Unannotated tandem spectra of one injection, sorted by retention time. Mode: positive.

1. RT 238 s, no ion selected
20-100%: m/z 208.000 150.100 194.000
0-20%: m/z 156.100

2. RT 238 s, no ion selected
20-100%: m/z 150.100 208.000
0-20%: m/z 194.000

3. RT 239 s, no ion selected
20-100%: m/z 150.100 208.000 194.000
0-20%: m/z 156.100

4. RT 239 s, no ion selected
20-100%: m/z 208.000 150.100
0-20%: m/z 194.000

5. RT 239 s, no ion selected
20-100%: m/z 208.000 150.100 194.000

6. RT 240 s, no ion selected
20-100%: m/z 208.000 150.100 194.000
0-20%: m/z 156.100

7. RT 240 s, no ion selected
20-100%: m/z 208.000 194.000 150.100
0-20%: m/z 156.100

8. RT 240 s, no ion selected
20-100%: m/z 208.000 150.100 194.000
0-20%: m/z 156.100

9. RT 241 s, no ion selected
20-100%: m/z 208.000 194.000 150.100
0-20%: m/z 156.100

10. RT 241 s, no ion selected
20-100%: m/z 150.100 194.000 208.000

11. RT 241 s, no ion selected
20-100%: m/z 208.000 150.100 194.000

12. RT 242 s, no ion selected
20-100%: m/z 208.000 194.000
0-20%: m/z 150.100

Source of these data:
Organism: Mus musculus
MS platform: Waters Xevo-TQ-S
Preparation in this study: Frozen liver (~25 mg) extracted with methanol:water:chloroform with 13C/15N amino acid internal standards; polar phase dried, reconstituted in tributylamine/acetic acid; ion-pair reversed-phase UPLC (HSS T3) on Xevo TQ-S.
Time: 28 days
Treatment: TCDD
Material: Liver
Method: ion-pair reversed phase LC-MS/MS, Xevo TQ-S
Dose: 1.0 microgram per kilogram
Dataset: Prj171 Mm TCDD RDDR-28D Male
